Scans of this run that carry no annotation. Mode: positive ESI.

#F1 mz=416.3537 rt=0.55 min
peakList <- data.frame(Mz = c(416.352, 161.132, 255.209, 273.221, 398.345, 256.215, 147.115, 399.342, 119.087, 133.100, 162.135, 229.070, 339.218, 338.199, 175.143, 213.165),
  relInt = c(100, 43, 29, 26, 20, 11, 9, 6, 6, 6, 4, 4, 4, 4, 4, 4))

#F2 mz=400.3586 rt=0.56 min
peakList <- data.frame(Mz = c(400.357, 398.338, 115.959, 133.971, 353.960, 149.986, 213.058, 375.954, 313.955, 339.216, 373.960, 332.935, 393.978, 113.966, 197.087, 247.946, 299.064, 271.940, 209.951, 397.964, 243.940, 118.960),
  relInt = c(100, 40, 10, 9, 6, 6, 6, 5, 5, 5, 5, 5, 5, 5, 5, 5, 4, 4, 4, 4, 4, 4))

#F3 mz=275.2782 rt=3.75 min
peakList <- data.frame(Mz = c(256.263, 275.275, 230.247, 88.075, 258.270, 93.070, 257.275),
  relInt = c(100, 49, 41, 15, 15, 14, 13))

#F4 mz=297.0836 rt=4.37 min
peakList <- data.frame(Mz = c(283.030, 267.000, 225.043, 284.036, 281.048, 227.015, 226.046, 265.024, 269.001, 207.028, 268.000, 285.031, 248.986, 282.053, 223.030, 192.985, 230.008, 165.095, 229.001, 107.088),
  relInt = c(100, 89, 56, 34, 21, 18, 18, 17, 13, 13, 13, 12, 12, 10, 9, 7, 6, 6, 6, 5))

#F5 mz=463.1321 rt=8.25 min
peakList <- data.frame(Mz = c(299.062, 225.043, 223.065, 300.062, 226.046, 281.054, 285.011, 301.063, 227.028, 284.031, 167.054, 283.035, 224.063, 207.037, 355.076, 303.025, 282.055, 267.000, 302.061, 280.995, 286.011, 287.013),
  relInt = c(100, 81, 42, 24, 24, 20, 15, 11, 11, 9, 8, 8, 7, 7, 6, 6, 6, 6, 4, 3, 3, 3))

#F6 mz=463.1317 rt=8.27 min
peakList <- data.frame(Mz = c(299.062, 225.043, 223.064, 300.062, 226.044, 285.010, 301.058, 281.052, 283.032, 224.063, 227.038, 207.031, 355.071, 167.055, 303.021, 286.012, 267.000, 302.061, 284.032, 149.047, 297.081),
  relInt = c(100, 93, 43, 24, 20, 12, 10, 10, 10, 10, 9, 8, 7, 5, 4, 3, 3, 3, 2, 2, 2))

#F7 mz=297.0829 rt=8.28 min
peakList <- data.frame(Mz = c(283.028, 267.000, 225.042, 267.998, 281.050, 284.031, 265.025, 247.018, 282.052, 268.990, 227.019, 189.019, 266.022, 231.017, 285.016, 248.984, 219.874, 187.003, 119.076, 210.921, 209.009, 226.048),
  relInt = c(100, 96, 75, 53, 35, 23, 20, 19, 18, 16, 12, 12, 11, 11, 10, 10, 10, 10, 10, 9, 8, 7))

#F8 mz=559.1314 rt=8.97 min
peakList <- data.frame(Mz = c(559.131, 299.059, 300.064, 301.057, 225.047, 226.046, 227.037, 302.063, 268.005, 224.064, 303.030, 223.066, 230.891),
  relInt = c(100, 9, 8, 7, 7, 6, 6, 6, 6, 5, 4, 4, 4))

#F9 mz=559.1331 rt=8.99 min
peakList <- data.frame(Mz = c(559.130, 225.058, 301.058, 227.045, 285.011, 357.065, 299.062, 223.065, 287.009, 226.046, 358.071, 300.063, 224.058, 302.056, 286.010, 305.022, 167.055, 359.057, 228.046, 288.002, 355.070, 354.219),
  relInt = c(100, 7, 7, 6, 6, 6, 4, 4, 4, 4, 4, 3, 3, 3, 2, 2, 2, 2, 1, 1, 1, 1))

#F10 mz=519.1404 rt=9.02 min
peakList <- data.frame(Mz = c(299.062, 167.056, 344.976, 281.051, 300.059, 359.031, 225.043, 345.973, 301.061, 184.072, 283.028, 284.018, 283.050, 149.044, 302.066, 346.968, 239.093, 355.065, 161.948, 226.053, 226.028, 151.003),
  relInt = c(100, 33, 22, 21, 19, 15, 13, 12, 9, 9, 9, 9, 8, 8, 7, 6, 6, 5, 5, 4, 4, 4))

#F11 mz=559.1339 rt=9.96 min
peakList <- data.frame(Mz = c(559.132, 301.060, 357.069, 225.058, 226.049, 300.056, 224.064, 227.042, 223.062, 184.073, 287.005, 302.071, 265.118, 285.003, 331.196, 473.118, 237.114),
  relInt = c(100, 8, 8, 7, 7, 7, 6, 5, 5, 4, 4, 3, 3, 3, 3, 3, 3))

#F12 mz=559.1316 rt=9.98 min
peakList <- data.frame(Mz = c(559.131, 225.046, 227.041, 357.067, 300.059, 287.007, 299.065, 301.055, 223.064, 224.064, 355.076, 285.011, 286.009, 358.071, 226.049, 359.063, 303.017, 361.020, 302.054, 356.072, 282.059, 207.032),
  relInt = c(100, 6, 5, 5, 5, 5, 5, 4, 3, 3, 3, 3, 3, 2, 2, 2, 2, 2, 2, 2, 1, 1))

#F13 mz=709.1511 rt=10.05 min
peakList <- data.frame(Mz = c(709.152, 597.495, 299.062, 478.339, 135.118, 184.070, 208.106, 134.981, 328.976),
  relInt = c(100, 17, 10, 8, 8, 8, 7, 7, 6))

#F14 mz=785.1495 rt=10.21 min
peakList <- data.frame(Mz = c(184.075, 785.149, 362.021, 185.075, 124.998, 293.947, 149.041, 403.255, 341.228, 516.139, 123.045, 567.073),
  relInt = c(100, 80, 7, 5, 4, 4, 4, 4, 4, 4, 4, 4))

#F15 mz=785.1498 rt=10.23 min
peakList <- data.frame(Mz = c(184.073, 785.146, 184.036, 185.080, 301.054, 360.026, 297.067, 321.267, 346.961, 99.098, 475.090, 333.240, 371.102),
  relInt = c(100, 70, 5, 5, 3, 3, 3, 3, 3, 3, 3, 3, 2))

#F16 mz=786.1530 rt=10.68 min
peakList <- data.frame(Mz = c(184.072, 786.143, 185.079, 186.075, 575.476, 544.875, 146.980, 492.053),
  relInt = c(100, 26, 5, 3, 2, 2, 2, 2))

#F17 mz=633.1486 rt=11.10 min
peakList <- data.frame(Mz = c(633.151, 357.071, 301.061, 355.070, 287.008, 223.064, 225.047, 356.070, 358.067, 285.014, 299.057, 300.064, 361.025, 359.028, 302.053, 224.069, 226.043, 227.040, 360.024, 371.110, 305.014, 373.105),
  relInt = c(100, 9, 9, 7, 6, 6, 5, 4, 4, 4, 4, 4, 4, 3, 3, 3, 3, 3, 3, 2, 2, 2))

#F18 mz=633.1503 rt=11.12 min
peakList <- data.frame(Mz = c(633.151, 357.069, 301.060, 287.008, 223.064, 225.045, 356.071, 299.062, 355.069, 285.009, 361.029, 358.069, 286.013, 300.063, 359.030, 227.040, 360.031, 226.045, 305.020, 302.060, 373.095, 224.064),
  relInt = c(100, 7, 4, 4, 4, 4, 4, 4, 3, 3, 3, 2, 2, 2, 2, 2, 1, 1, 1, 1, 1, 1))

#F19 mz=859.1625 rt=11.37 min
peakList <- data.frame(Mz = c(859.165, 223.062, 403.197, 284.005, 283.023, 339.284, 433.884, 362.033),
  relInt = c(100, 9, 6, 5, 5, 5, 5, 5))

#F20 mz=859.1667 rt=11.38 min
peakList <- data.frame(Mz = c(859.164, 283.010, 633.154, 359.038, 491.055, 419.992, 395.203, 415.037, 357.054, 362.019),
  relInt = c(100, 8, 8, 7, 7, 6, 6, 6, 5, 5))

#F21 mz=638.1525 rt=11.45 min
peakList <- data.frame(Mz = c(636.148, 635.151, 638.145, 634.144, 255.123, 635.983),
  relInt = c(100, 70, 11, 3, 3, 2))

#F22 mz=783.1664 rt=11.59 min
peakList <- data.frame(Mz = c(184.073, 783.163, 185.078, 124.996, 223.066),
  relInt = c(100, 13, 5, 3, 2))

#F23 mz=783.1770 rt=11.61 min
peakList <- data.frame(Mz = c(184.073, 783.167, 185.075, 125.002),
  relInt = c(100, 16, 4, 2))

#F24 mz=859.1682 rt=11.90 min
peakList <- data.frame(Mz = c(859.164, 283.019, 284.025, 237.111, 181.080, 489.049, 209.078, 324.040, 223.066),
  relInt = c(100, 68, 10, 6, 6, 6, 6, 5, 5))

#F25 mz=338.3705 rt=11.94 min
peakList <- data.frame(Mz = c(100.074, 135.116, 121.101, 107.085, 97.100, 114.092, 109.100, 95.085, 149.133, 111.080, 93.068, 97.063, 125.096, 139.111, 111.115, 163.148, 303.304, 321.313, 296.335, 153.126, 128.107, 123.115),
  relInt = c(100, 98, 79, 77, 73, 70, 69, 68, 68, 67, 54, 50, 47, 43, 39, 37, 36, 35, 33, 31, 29, 23))

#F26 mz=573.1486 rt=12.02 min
peakList <- data.frame(Mz = c(573.149, 239.076, 302.052, 168.052, 301.063, 299.056, 135.118, 135.079, 300.068, 108.090, 167.056),
  relInt = c(100, 12, 8, 6, 6, 5, 5, 5, 5, 5, 4))

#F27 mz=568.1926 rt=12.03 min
peakList <- data.frame(Mz = c(237.080, 299.063, 225.043, 355.069, 285.013, 167.055, 300.062, 223.063, 356.065, 359.029, 238.077, 301.060, 149.047, 267.002, 286.010, 281.053, 373.075, 371.101, 284.287, 227.029, 344.980, 312.325),
  relInt = c(100, 93, 43, 37, 35, 35, 29, 26, 20, 16, 16, 15, 15, 15, 14, 14, 12, 10, 9, 8, 8, 8))

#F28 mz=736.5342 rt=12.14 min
peakList <- data.frame(Mz = c(736.533, 184.070, 342.283, 437.184, 326.300, 733.530, 191.002),
  relInt = c(100, 11, 9, 5, 5, 5, 5))

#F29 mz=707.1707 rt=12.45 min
peakList <- data.frame(Mz = c(707.170, 134.980, 597.481, 184.074, 596.469, 595.464, 357.071, 285.011, 301.061, 355.079, 534.523, 224.065, 575.503, 287.013, 225.040, 373.096, 300.060, 361.030, 573.484, 335.268, 223.065, 123.118),
  relInt = c(100, 18, 13, 12, 11, 11, 10, 9, 9, 8, 8, 7, 7, 7, 6, 6, 5, 5, 5, 5, 4, 4))

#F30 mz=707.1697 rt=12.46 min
peakList <- data.frame(Mz = c(707.168, 357.070, 355.071, 299.062, 356.069, 223.064, 361.028, 301.064, 359.027, 300.067, 225.043, 134.979, 358.069, 360.030, 225.064, 285.009, 287.004, 224.064, 362.025, 597.488, 359.062, 575.504),
  relInt = c(100, 9, 8, 7, 6, 5, 5, 4, 4, 4, 4, 3, 3, 3, 3, 2, 2, 2, 2, 2, 2, 2))

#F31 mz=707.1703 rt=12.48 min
peakList <- data.frame(Mz = c(707.168, 357.068, 355.069, 299.062, 356.070, 223.065, 361.027, 301.061, 359.028, 285.010, 358.069, 300.061, 360.029, 225.056, 431.089, 167.056, 287.006, 373.096, 224.066, 362.027, 227.042, 302.059),
  relInt = c(100, 8, 5, 4, 4, 4, 4, 3, 3, 3, 3, 2, 2, 2, 2, 2, 2, 2, 2, 1, 1, 1))

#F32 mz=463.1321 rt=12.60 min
peakList <- data.frame(Mz = c(225.043, 299.061, 223.065, 226.040, 300.063, 281.052, 285.010, 224.065, 227.040, 207.033, 301.057, 283.037, 284.032, 167.049, 286.007, 151.078, 355.061),
  relInt = c(100, 96, 36, 20, 20, 18, 17, 16, 16, 12, 12, 9, 6, 4, 4, 4, 4))

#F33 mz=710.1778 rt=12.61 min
peakList <- data.frame(Mz = c(708.167, 707.167, 710.168, 134.982, 595.473, 597.483, 596.477),
  relInt = c(100, 77, 44, 8, 3, 3, 2))

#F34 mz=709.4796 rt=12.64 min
peakList <- data.frame(Mz = c(707.172, 134.981, 597.485, 575.508, 709.479, 595.466, 576.508, 453.242, 707.462, 598.483, 263.237, 153.054, 599.513, 125.096, 167.109, 574.469, 597.396, 95.084, 226.039, 707.054, 184.076, 575.437),
  relInt = c(100, 20, 19, 15, 9, 8, 5, 5, 4, 4, 4, 3, 3, 3, 3, 3, 3, 2, 2, 2, 2, 2))

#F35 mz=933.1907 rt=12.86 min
peakList <- data.frame(Mz = c(933.181, 305.981, 179.067, 313.255, 357.051, 355.068, 425.222, 307.156, 90.975),
  relInt = c(100, 6, 5, 5, 4, 4, 4, 4, 4))

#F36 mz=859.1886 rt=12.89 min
peakList <- data.frame(Mz = c(857.185, 859.184, 283.017, 184.072, 115.076, 358.054, 434.115),
  relInt = c(100, 83, 9, 5, 3, 3, 3))

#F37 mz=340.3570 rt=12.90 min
peakList <- data.frame(Mz = c(340.357, 114.089, 97.100, 109.102, 95.088, 338.346, 135.116, 111.117, 172.165, 107.084, 100.074, 144.138, 97.064, 240.225, 200.195, 270.283, 191.176, 86.060, 128.108, 149.135, 88.078, 186.170),
  relInt = c(100, 12, 11, 7, 7, 7, 7, 7, 7, 7, 6, 6, 6, 5, 5, 5, 5, 5, 4, 4, 4, 4))

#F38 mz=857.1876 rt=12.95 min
peakList <- data.frame(Mz = c(857.187, 357.062, 283.016, 356.076, 431.100, 299.060, 374.087, 373.096, 167.053),
  relInt = c(100, 6, 6, 5, 4, 4, 4, 4, 3))

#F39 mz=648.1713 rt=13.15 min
peakList <- data.frame(Mz = c(648.169, 238.077, 300.059, 357.063, 227.043, 237.081, 239.076, 356.067, 285.015, 299.061, 301.055, 355.074, 373.109, 224.065, 243.150, 358.064, 646.535, 209.078),
  relInt = c(100, 28, 24, 21, 18, 17, 16, 16, 15, 12, 12, 11, 10, 10, 9, 9, 9, 9))

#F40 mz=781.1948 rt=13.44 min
peakList <- data.frame(Mz = c(184.073, 781.188, 373.100, 185.079, 355.070, 358.068, 356.069, 299.063, 223.064, 361.021, 357.069, 300.060, 301.062, 184.039, 430.084, 359.032, 359.081),
  relInt = c(100, 29, 5, 5, 5, 4, 4, 4, 4, 4, 3, 3, 3, 3, 2, 2, 2))

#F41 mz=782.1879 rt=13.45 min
peakList <- data.frame(Mz = c(184.073, 782.187, 357.068, 356.071, 361.023, 355.076, 358.073, 299.068, 185.077, 373.101, 300.066, 301.062, 225.061, 360.031, 359.059, 362.025, 223.065, 285.012, 287.002, 124.996, 297.084, 375.085),
  relInt = c(100, 96, 13, 9, 9, 7, 7, 6, 6, 6, 6, 6, 5, 4, 4, 4, 3, 3, 3, 3, 3, 3))

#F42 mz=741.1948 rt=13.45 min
peakList <- data.frame(Mz = c(299.062, 359.029, 167.055, 300.063, 239.095, 415.037, 225.043, 344.976, 360.027, 149.044, 355.070, 301.059, 281.051, 416.038, 341.019, 285.008, 240.097, 361.026, 356.073, 429.089, 221.086, 282.054),
  relInt = c(100, 51, 31, 30, 26, 19, 17, 15, 14, 14, 14, 13, 12, 10, 9, 9, 8, 6, 6, 6, 5, 5))

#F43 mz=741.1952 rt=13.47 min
peakList <- data.frame(Mz = c(299.062, 359.029, 167.055, 239.095, 225.043, 300.063, 415.037, 344.978, 355.072, 360.029, 281.050, 149.044, 301.060, 285.010, 416.035, 429.088, 361.028, 240.097, 341.018, 221.085, 168.055, 345.977),
  relInt = c(100, 54, 48, 37, 28, 28, 19, 18, 15, 14, 13, 12, 12, 11, 8, 8, 8, 7, 7, 6, 6, 5))

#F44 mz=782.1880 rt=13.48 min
peakList <- data.frame(Mz = c(782.188, 184.073, 357.068, 358.069, 301.060, 355.071, 356.072, 299.062, 300.063, 361.027, 223.065, 362.027, 225.057, 373.096, 360.027, 359.066, 287.009, 302.060, 359.032, 167.055, 431.084, 363.027),
  relInt = c(100, 22, 14, 8, 8, 8, 7, 6, 5, 5, 5, 4, 4, 3, 3, 3, 3, 3, 3, 3, 3, 2))

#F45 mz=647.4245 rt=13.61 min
peakList <- data.frame(Mz = c(647.424, 479.237, 535.299, 423.169, 591.347, 367.107, 480.242, 235.135, 178.137, 179.061, 536.314, 645.362, 321.235),
  relInt = c(100, 25, 19, 14, 11, 11, 7, 6, 6, 6, 5, 5, 5))

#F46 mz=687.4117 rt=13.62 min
peakList <- data.frame(Mz = c(687.411, 575.503, 685.440, 576.503, 169.027, 573.488, 263.237, 121.101, 574.487, 95.087, 577.502, 151.146, 337.277, 163.116, 239.241, 264.247, 96.083, 91.054, 221.115, 314.279, 163.134, 330.978),
  relInt = c(100, 27, 17, 16, 12, 8, 8, 8, 7, 7, 6, 5, 5, 5, 4, 4, 4, 4, 4, 4, 3, 3))

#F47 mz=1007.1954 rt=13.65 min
peakList <- data.frame(Mz = c(1007.203, 355.064, 359.039, 360.059, 356.067, 265.099, 357.067, 457.160),
  relInt = c(100, 11, 8, 8, 7, 6, 6, 5))

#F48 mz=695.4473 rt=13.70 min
peakList <- data.frame(Mz = c(535.299, 591.359, 479.232, 647.421, 648.429, 509.245, 536.297, 592.363, 591.314, 423.168, 591.268, 480.239, 593.373, 592.315, 565.299, 363.174, 190.907, 566.315, 147.085, 305.074, 480.205, 403.203),
  relInt = c(100, 67, 55, 45, 37, 27, 26, 20, 13, 13, 9, 8, 8, 8, 7, 7, 7, 7, 6, 6, 6, 6))

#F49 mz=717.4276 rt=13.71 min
peakList <- data.frame(Mz = c(702.398, 669.402, 703.406, 670.407, 497.275, 402.290, 687.407, 717.419, 671.409, 647.426, 688.425, 498.281, 481.246, 704.400, 613.358, 514.236, 535.286, 662.339, 655.384, 309.123, 403.293, 630.357),
  relInt = c(100, 73, 60, 46, 25, 20, 17, 17, 15, 8, 7, 7, 6, 6, 5, 5, 5, 5, 5, 4, 4, 4))

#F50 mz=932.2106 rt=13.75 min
peakList <- data.frame(Mz = c(932.199, 357.072, 223.059, 375.086, 371.105),
  relInt = c(100, 17, 9, 7, 7))

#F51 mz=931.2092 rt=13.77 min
peakList <- data.frame(Mz = c(931.206, 356.068, 355.072, 357.061, 299.062, 223.057, 301.057, 429.088, 359.020, 430.082, 371.110, 431.087, 267.122, 226.046, 599.500, 225.038, 409.217),
  relInt = c(100, 10, 10, 9, 6, 6, 6, 6, 5, 5, 5, 4, 4, 4, 3, 3, 3))

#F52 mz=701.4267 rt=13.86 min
peakList <- data.frame(Mz = c(701.430, 575.507, 576.499, 123.043, 536.419, 699.467, 285.015, 183.040, 225.037, 535.400, 699.506, 209.079, 359.066, 155.019, 355.076, 297.045, 417.195),
  relInt = c(100, 11, 9, 7, 5, 5, 4, 4, 4, 3, 3, 3, 3, 3, 3, 3, 3))

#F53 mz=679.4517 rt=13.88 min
peakList <- data.frame(Mz = c(549.310, 605.372, 493.247, 661.433, 662.441, 550.319, 495.264, 606.378, 437.191, 551.323, 494.269, 439.200, 496.259, 608.378, 567.310, 552.327, 550.250, 197.078, 237.102, 679.451, 482.214, 569.321),
  relInt = c(100, 60, 56, 46, 28, 27, 23, 23, 20, 18, 16, 14, 12, 12, 11, 10, 9, 9, 9, 8, 7, 6))

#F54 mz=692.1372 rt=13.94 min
peakList <- data.frame(Mz = c(692.141, 591.364, 535.294, 689.434, 225.060, 577.509, 181.092, 689.502, 227.045, 300.056, 576.510, 371.156, 363.170, 305.140),
  relInt = c(100, 16, 15, 11, 10, 9, 9, 9, 8, 8, 8, 7, 7, 7))

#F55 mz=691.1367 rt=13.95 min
peakList <- data.frame(Mz = c(691.134, 576.508, 300.062, 225.043, 301.053, 575.498, 355.071, 357.066, 181.085, 591.358, 302.055, 374.098, 228.022, 278.028, 109.064, 321.124, 578.526, 688.433),
  relInt = c(100, 27, 11, 9, 9, 8, 8, 7, 7, 6, 6, 6, 5, 5, 5, 5, 5, 5))

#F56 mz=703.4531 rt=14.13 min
peakList <- data.frame(Mz = c(703.452, 701.429, 575.504, 576.505, 645.371, 359.029, 690.387, 377.261, 355.062, 356.077, 123.042, 105.070, 564.886),
  relInt = c(100, 86, 22, 9, 8, 6, 6, 5, 5, 5, 5, 5, 4))

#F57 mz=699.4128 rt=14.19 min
peakList <- data.frame(Mz = c(699.414, 575.504, 576.506, 263.233, 98.984, 311.159, 697.572),
  relInt = c(100, 15, 13, 6, 6, 6, 6))

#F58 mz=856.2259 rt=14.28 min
peakList <- data.frame(Mz = c(357.068, 355.070, 356.072, 361.027, 299.062, 358.069, 359.030, 301.061, 360.029, 300.063, 223.063, 287.007, 373.094, 431.088, 371.100, 432.086, 372.102, 285.007, 167.055, 224.067, 286.011, 362.027),
  relInt = c(100, 81, 76, 51, 48, 47, 43, 39, 32, 30, 29, 24, 23, 22, 22, 21, 21, 19, 19, 18, 18, 18))

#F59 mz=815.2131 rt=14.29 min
peakList <- data.frame(Mz = c(355.071, 299.062, 239.094, 359.028, 167.056, 225.044, 356.069, 415.036, 285.010, 300.063, 373.081, 240.095, 303.019, 281.047, 360.032, 357.067, 221.084, 344.975, 418.990, 301.065, 416.041, 168.053),
  relInt = c(100, 84, 62, 43, 35, 35, 32, 26, 23, 22, 17, 16, 15, 13, 12, 12, 11, 11, 9, 9, 8, 8))

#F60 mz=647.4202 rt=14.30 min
peakList <- data.frame(Mz = c(535.294, 647.420, 591.363, 479.233, 536.301, 592.365, 423.173, 480.242, 404.206, 403.205, 367.113, 593.380, 424.179, 593.343, 347.155, 537.286, 263.259, 387.175, 404.304),
  relInt = c(100, 78, 78, 57, 28, 24, 23, 10, 8, 7, 7, 6, 5, 5, 5, 5, 4, 4, 4))

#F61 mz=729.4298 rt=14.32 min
peakList <- data.frame(Mz = c(729.425, 647.421, 648.423, 109.100, 683.414, 591.359, 649.416, 265.133, 592.362, 727.492, 123.039, 121.056, 177.085, 686.442, 536.295, 107.045, 136.122, 207.057),
  relInt = c(100, 18, 13, 10, 9, 9, 8, 6, 6, 6, 5, 5, 4, 4, 4, 4, 4, 4))

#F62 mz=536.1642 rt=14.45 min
peakList <- data.frame(Mz = c(299.062, 167.055, 282.281, 300.065, 344.978, 359.027, 281.052, 239.090, 415.034, 301.055, 299.021, 149.044, 211.099, 318.791, 281.291, 221.116, 426.798, 223.062, 157.988, 298.952, 408.786, 147.067),
  relInt = c(100, 45, 31, 29, 28, 19, 16, 15, 14, 13, 12, 11, 11, 10, 10, 9, 8, 8, 7, 7, 7, 7))

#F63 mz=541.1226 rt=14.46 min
peakList <- data.frame(Mz = c(541.125, 311.289, 256.263, 284.290, 301.060, 123.042, 299.061, 300.063, 283.264, 285.281, 282.286, 237.109, 169.056, 257.265, 226.049, 203.028, 283.059, 284.040, 88.076, 207.035, 302.060, 207.975),
  relInt = c(100, 31, 25, 13, 11, 9, 9, 8, 8, 7, 7, 6, 6, 5, 5, 5, 5, 5, 5, 5, 5, 4))

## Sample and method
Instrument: maXis
Run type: blank
Title: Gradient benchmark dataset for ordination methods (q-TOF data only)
